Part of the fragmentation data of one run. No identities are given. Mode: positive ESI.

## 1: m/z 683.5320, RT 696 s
major [40-100%]	209.1132; 279.0046; 302.1980; 313.1746; 320.1677; 429.3324; 451.1619; 510.4364; 528.3161; 649.1767; 662.3739; 663.4509; 663.5010; 681.4507

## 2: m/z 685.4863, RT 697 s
major [40-100%]	235.1259; 683.4294
moderate [10-40%]	179.1958; 243.1817; 377.2038; 388.2479; 402.9255; 430.9168; 618.4088; 619.4781; 669.1276; 672.4362; 682.3843; 683.4896

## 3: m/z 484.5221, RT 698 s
major [40-100%]	90.9736; 130.0095; 188.8338; 226.9551; 381.3820; 413.2562; 425.5049; 441.3056; 447.2085; 481.2517; 481.2955; 481.5164; 482.2611; 482.5193

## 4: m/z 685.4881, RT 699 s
major [40-100%]	634.4134; 683.4344; 683.4763

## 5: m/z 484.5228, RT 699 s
major [40-100%]	167.0725; 203.0331; 216.9261; 301.2561; 419.1578; 437.4946; 440.9474; 441.2859; 442.2855; 445.2700; 481.5302; 482.3647; 482.5206; 482.7887

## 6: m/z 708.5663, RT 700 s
major [40-100%]	495.2657; 551.3253; 663.4525; 664.4540
moderate [10-40%]	439.2020; 496.2701; 552.3295; 607.3895; 665.4633
minor [0-10%]	440.2056; 553.3322; 608.3931; 705.4812; 706.4957

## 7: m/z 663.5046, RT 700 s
major [40-100%]	362.9233; 439.2028; 495.2659; 496.2676; 607.3895; 608.3889
moderate [10-40%]	226.9578; 357.1613; 383.1425; 430.9229; 552.3273; 660.4274; 661.2432; 661.4420

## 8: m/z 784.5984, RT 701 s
major [40-100%]	122.0964; 123.0958; 685.4382
moderate [10-40%]	118.1222; 124.0886; 226.9480; 430.9120; 651.8671; 663.4573; 686.4311; 719.6296; 760.5129; 760.8547; 782.5469

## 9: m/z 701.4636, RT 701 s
major [40-100%]	158.9647; 226.9505; 362.9242; 430.9171; 698.4832; 698.9817
moderate [10-40%]	431.9159; 498.8978; 566.8942; 631.4871; 632.4942; 633.4852; 685.4351; 699.4879

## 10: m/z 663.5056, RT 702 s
major [40-100%]	226.9518; 383.1376; 439.2038; 495.2651; 551.3304; 607.3903
moderate [10-40%]	55.9817; 158.9633; 430.9152; 440.2070; 453.2866; 496.2687; 497.2594; 661.4484

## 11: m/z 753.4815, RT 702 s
major [40-100%]	685.4333; 686.4393
moderate [10-40%]	226.9563; 685.5265; 687.4355; 709.3760; 710.3887; 711.3760; 712.3806
minor [0-10%]	217.1103; 491.3067; 688.6598; 751.2557; 751.5145

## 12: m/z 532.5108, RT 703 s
major [40-100%]	226.9513; 430.9185; 529.3709
moderate [10-40%]	140.9597; 158.9670; 292.9493; 362.9344; 488.2735; 489.8004; 496.3307; 512.8501; 513.3594; 530.3768; 530.5206

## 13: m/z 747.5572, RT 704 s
major [40-100%]	226.9516; 685.4360; 709.3779; 711.3740; 745.8314
moderate [10-40%]	158.9646; 575.3462; 661.1924; 664.7018; 688.5200; 702.8740; 705.4665; 714.3786; 744.8251

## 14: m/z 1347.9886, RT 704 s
major [40-100%]	685.4361; 686.4366
moderate [10-40%]	226.9482; 687.4365
minor [0-10%]	158.9626; 431.9311; 634.8778; 663.4302; 686.5635; 688.4556; 782.1591; 1021.7560; 1240.9910; 1348.0048

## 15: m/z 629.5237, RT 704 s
major [40-100%]	226.9582; 354.8825; 362.9273; 373.2322; 592.3535; 627.4493; 627.6533
moderate [10-40%]	74.1020; 122.0972; 355.2574; 410.9366; 489.3908; 491.1708; 627.5624

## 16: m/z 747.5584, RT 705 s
major [40-100%]	685.4203; 710.3788; 744.5338; 744.8342
moderate [10-40%]	226.9528; 269.0999; 683.4834; 705.4739; 710.9814; 711.3760; 745.4164; 745.5175; 745.5638; 745.8316

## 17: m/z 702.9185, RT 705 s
major [40-100%]	226.9522; 362.9286; 430.9135; 701.4078
moderate [10-40%]	158.9661; 439.1988; 495.2615; 498.9019; 551.3262; 566.8868; 634.8642; 663.4588; 698.9829; 700.4834

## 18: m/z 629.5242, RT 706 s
major [40-100%]	170.1106; 175.1326; 226.9501; 313.1442; 313.2710; 317.2029; 327.8084; 362.9251; 373.2358; 504.0602; 535.5955; 542.5855; 627.4647; 627.6667

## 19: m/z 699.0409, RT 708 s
major [40-100%]	226.9505
moderate [10-40%]	158.9633; 362.9269; 430.9108; 566.8874; 629.4713
minor [0-10%]	297.2049; 311.2934; 498.8990; 567.8891; 631.4860; 649.4314; 685.4589; 697.5372

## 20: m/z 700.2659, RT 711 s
major [40-100%]	226.9514
moderate [10-40%]	362.9257; 430.9144; 498.8979; 566.8861; 629.4787; 630.4767; 634.4344; 634.8735; 697.6321; 698.4868
minor [0-10%]	158.7984; 381.2459; 697.5451

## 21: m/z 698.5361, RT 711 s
major [40-100%]	226.9509; 430.9146; 629.4738
moderate [10-40%]	158.9589; 362.9251; 422.2929; 498.9018; 532.3553; 566.8866; 630.4827; 631.4843; 634.8807; 663.6672; 669.4548

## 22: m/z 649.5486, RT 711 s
major [40-100%]	547.3966; 548.4056; 559.4022; 647.4467; 647.4800
moderate [10-40%]	226.9486; 280.1183; 309.2841; 313.2680; 560.4033; 611.9197; 629.4667; 646.4498; 646.7081

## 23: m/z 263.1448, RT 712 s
major [40-100%]	261.1295
minor [0-10%]	45.0246; 239.8454

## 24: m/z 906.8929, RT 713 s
major [40-100%]	226.9504
moderate [10-40%]	158.9655; 362.9284; 430.9123; 495.5814; 498.9077; 566.8888; 634.8660; 635.8769; 702.8662; 770.8569; 771.8583; 771.9060
minor [0-10%]	858.2349

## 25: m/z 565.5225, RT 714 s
major [40-100%]	158.9630; 226.9502; 362.9266
moderate [10-40%]	176.0427; 284.3029; 294.9381; 311.1692; 430.9112; 466.5358; 533.8530; 562.3414; 562.3839; 563.3670; 563.4594

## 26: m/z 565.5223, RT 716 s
major [40-100%]	158.9633; 226.9522; 362.9248; 430.9138
moderate [10-40%]	90.9755; 163.0007; 265.9579; 294.9375; 431.9069; 466.5294; 498.8968; 562.3413; 563.4146; 563.4529

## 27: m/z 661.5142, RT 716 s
major [40-100%]	207.0639; 225.0759; 377.1902; 437.2160; 489.3183; 549.3386; 601.4355; 658.5004; 659.4963
moderate [10-40%]	179.0698; 438.2121; 550.3422; 602.4399; 603.4499

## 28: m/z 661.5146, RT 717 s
major [40-100%]	207.0637; 225.0748; 489.3179
moderate [10-40%]	161.0584; 179.0686; 189.0556; 226.0841; 377.1927; 549.3426; 550.3443; 601.4370; 602.4485; 658.5037; 659.5001

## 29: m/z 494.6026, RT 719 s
major [40-100%]	226.9522
moderate [10-40%]	90.0931; 169.7996; 187.0333; 217.0229; 242.2853; 270.3163; 271.3292; 379.3597; 430.9065; 447.7678; 457.9854; 491.2948; 492.5579

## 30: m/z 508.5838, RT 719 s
major [40-100%]	256.2633
moderate [10-40%]	121.0968; 158.9663; 237.2388; 257.2663; 276.7840; 284.2904; 302.9925; 339.4130; 345.2371; 371.1564; 371.1919; 424.4625; 439.1470

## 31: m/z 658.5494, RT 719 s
major [40-100%]	207.0640; 225.0759; 377.1917; 489.3219; 601.4439
moderate [10-40%]	133.0636; 161.0580; 179.0688; 189.0538; 226.0795; 226.9509; 434.2576; 437.2124; 549.3398

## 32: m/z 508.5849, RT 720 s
major [40-100%]	226.9510; 256.2627; 284.2975
moderate [10-40%]	123.1176; 172.1675; 181.0812; 201.8755; 202.1328; 245.1124; 257.2621; 285.2998; 286.3128; 442.3030; 505.3356

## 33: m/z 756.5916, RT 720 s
major [40-100%]	158.9648; 203.0703; 226.9561; 291.1953; 311.2711; 320.1504; 529.3663; 673.5240; 674.9513; 686.5441; 737.4849; 753.7251; 754.4233; 754.9445

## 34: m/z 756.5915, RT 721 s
major [40-100%]	226.9548; 246.1518; 246.3073; 261.1582; 274.1433; 320.1546; 320.8603; 585.3784; 645.4235; 697.5144; 698.5128; 711.3885; 712.3828; 736.9846

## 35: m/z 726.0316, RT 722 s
major [40-100%]	685.4364; 686.4407
moderate [10-40%]	687.4478
minor [0-10%]	275.1320; 319.8749; 377.2127; 404.9059; 409.7812; 430.9122; 684.5547; 687.7719; 688.9401; 721.9637; 722.4770

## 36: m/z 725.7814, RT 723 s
major [40-100%]	685.4362; 686.4389
moderate [10-40%]	687.4378
minor [0-10%]	226.9516; 358.2165; 430.9171; 618.4097; 661.4644; 685.9456; 688.4446; 689.2327; 710.7321; 710.9761; 722.7446

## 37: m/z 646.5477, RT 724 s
major [40-100%]	519.3657; 547.3925; 578.5102
moderate [10-40%]	158.9618; 206.0961; 207.0972; 215.1370; 226.9508; 273.1510; 340.3018; 407.2781; 579.5203; 631.4973; 646.5441

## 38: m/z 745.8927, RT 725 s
major [40-100%]	200.9525; 209.0431; 226.9509; 243.9585; 265.9781; 475.3384; 633.4108; 679.1516; 709.3848; 722.1995; 725.9652; 726.3549; 742.5239; 743.4634

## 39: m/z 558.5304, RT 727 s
major [40-100%]	158.9634; 216.9293; 226.9526; 320.1403; 354.0990; 422.8805; 425.8851; 486.2435; 501.3206; 520.5065; 556.3889; 556.5018; 556.5485; 556.5812

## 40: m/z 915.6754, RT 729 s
major [40-100%]	175.1400; 226.9549; 362.9284; 659.3640; 910.6649; 911.6118; 911.9423
moderate [10-40%]	346.1753; 349.1917; 525.3514; 660.3561; 822.5197; 870.5668; 913.6180

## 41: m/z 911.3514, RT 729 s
major [40-100%]	226.9505; 558.4712; 659.3628; 770.8569; 839.4761; 840.4907; 906.8168; 907.4821; 907.6485; 908.4729; 908.5079; 908.6439; 909.6493; 909.7261

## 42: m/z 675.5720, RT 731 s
major [40-100%]	587.4253; 588.4310
moderate [10-40%]	158.9639; 263.1234; 477.3674; 491.3717; 505.3816; 535.3965; 591.4599; 604.4271; 657.5095; 658.5112; 659.5168; 672.5291

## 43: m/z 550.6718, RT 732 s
major [40-100%]	270.2413; 282.3163; 298.2679; 299.3548; 326.3065; 413.2617; 492.5461; 497.9968; 508.5463; 538.7851; 547.4695; 548.3301; 548.4647; 548.6151

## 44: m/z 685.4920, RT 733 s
major [40-100%]	226.9537; 549.3582; 683.4437; 683.4833
moderate [10-40%]	106.9540; 338.2314; 358.8914; 576.3909; 583.9346; 619.4850; 639.3911; 663.9381; 681.1118; 683.6424

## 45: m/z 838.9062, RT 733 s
major [40-100%]	226.9507; 583.2545
moderate [10-40%]	158.9626; 227.9547; 294.9422; 362.9256; 430.9096; 566.8843; 567.8833; 584.2474; 585.2479; 634.8746; 702.8665; 835.6428

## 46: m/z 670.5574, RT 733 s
major [40-100%]	158.9624; 226.9501; 558.3777; 559.3735
moderate [10-40%]	90.9786; 160.9736; 198.0585; 334.1181; 384.3782; 430.9123; 537.9210; 582.3922; 587.4299; 651.9299

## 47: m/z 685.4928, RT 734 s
major [40-100%]	273.1264; 377.2184; 448.2870; 461.2798; 523.6049; 547.3625; 590.3744; 621.4235; 638.7571; 667.2449; 681.4387; 682.3636; 683.4445; 683.4871

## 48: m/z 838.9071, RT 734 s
major [40-100%]	226.9507; 430.9163; 583.2511
moderate [10-40%]	158.9636; 228.9660; 362.9250; 467.2391; 498.8909; 566.8913; 584.2570; 634.8875; 702.8693; 773.5106; 834.5771

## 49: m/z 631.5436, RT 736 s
major [40-100%]	158.9637; 226.9498; 362.9296; 430.9118; 561.4000; 629.4650
moderate [10-40%]	321.1501; 500.4142; 510.5559; 542.4254; 562.3978; 628.5578; 629.3734; 629.3948

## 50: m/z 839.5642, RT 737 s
major [40-100%]	226.9524; 583.2556
moderate [10-40%]	158.9663; 362.9303; 363.0262; 430.9138; 498.9004; 566.8839; 634.8809; 702.8601; 704.6188; 770.8561; 822.9098; 837.5920

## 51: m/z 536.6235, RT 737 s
major [40-100%]	91.0486; 170.1950; 226.9549; 262.2477; 282.2806; 282.3098; 283.1772; 284.2953; 284.3470; 471.7979; 504.3112; 533.3357; 534.3289; 534.5667

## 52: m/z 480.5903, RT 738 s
major [40-100%]	109.1088; 242.2829; 256.2682; 265.9587; 325.0307; 328.0222; 343.1299; 344.1332; 371.1579; 413.2762; 439.1281; 441.3066; 450.8469; 478.5255

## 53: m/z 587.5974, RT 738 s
major [40-100%]	132.0604; 158.9649; 249.0320; 292.1574; 359.2299; 385.1752; 404.2889; 410.4532; 493.1003; 582.8806; 584.3729; 584.4573; 585.4497; 585.5509

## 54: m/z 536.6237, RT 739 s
major [40-100%]	110.0962; 129.9900; 148.8648; 165.0940; 196.9786; 254.2795; 262.2520; 284.2974; 285.2940; 312.3256; 318.7868; 355.2621; 400.3299; 534.5009

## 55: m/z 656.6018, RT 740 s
major [40-100%]	236.1488; 446.3423
moderate [10-40%]	226.9515; 313.2753; 382.8596; 399.2631; 429.3436; 447.3518; 652.7761; 654.5579
minor [0-10%]	138.0934; 162.1146; 384.3428; 446.2991

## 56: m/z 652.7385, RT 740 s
major [40-100%]	226.9503; 276.1360; 282.3144; 341.2706; 446.3482; 447.3537; 448.8628; 521.5678; 635.9016; 636.7399; 649.5130; 650.4542; 650.5151; 650.7164

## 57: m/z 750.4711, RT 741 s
major [40-100%]	709.3791; 710.3823; 711.3793
moderate [10-40%]	712.3830
minor [0-10%]	226.9497; 693.3447; 713.3841; 746.8512; 747.8448

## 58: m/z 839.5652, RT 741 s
major [40-100%]	226.9511; 430.9153; 566.8870; 583.2517
moderate [10-40%]	158.9647; 279.0798; 362.9251; 430.9596; 584.2564; 634.8743; 702.8637; 703.8629; 773.4333; 837.5592

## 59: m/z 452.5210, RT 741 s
major [40-100%]	228.2344
moderate [10-40%]	158.9662; 187.0339; 256.2621; 257.2618; 261.0165; 339.1967; 361.3971; 379.2625; 385.1794; 386.1721; 392.0555; 413.2632; 450.9812

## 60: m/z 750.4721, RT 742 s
major [40-100%]	709.3795; 710.3828; 711.3801
moderate [10-40%]	712.3820
minor [0-10%]	693.3458; 713.3851

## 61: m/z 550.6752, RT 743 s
major [40-100%]	124.0496; 226.2566; 292.2556; 296.3552; 298.3405; 316.1592; 324.3490; 452.4806; 481.2628; 508.5427; 511.3863; 539.7844; 548.4781; 548.8466

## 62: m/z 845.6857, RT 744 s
major [40-100%]	226.9571; 785.5988; 842.6601; 843.6501; 845.6801
moderate [10-40%]	146.9339; 299.1061; 420.9082; 430.9183; 533.3887; 673.4644; 674.4865; 780.5184; 843.6316

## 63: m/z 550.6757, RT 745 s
major [40-100%]	129.0549; 151.0726; 153.0527; 256.2589; 298.3481; 404.9377; 418.7759; 419.3502; 436.8797; 474.4663; 508.5477; 518.3541; 548.0837; 548.6120

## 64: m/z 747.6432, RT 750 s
major [40-100%]	709.3806; 710.3840
moderate [10-40%]	711.3807
minor [0-10%]	693.3463; 694.3555; 712.3812

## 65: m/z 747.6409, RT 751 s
major [40-100%]	709.4442
moderate [10-40%]	710.4464; 711.4452
minor [0-10%]	693.4102; 712.4478

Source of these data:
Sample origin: Cyanobacteria
Instrument: maXis
Preparation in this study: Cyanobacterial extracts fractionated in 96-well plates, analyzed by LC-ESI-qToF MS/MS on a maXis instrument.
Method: LC-ESI-qToF MS/MS, maXis
Data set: Cyanobacteria
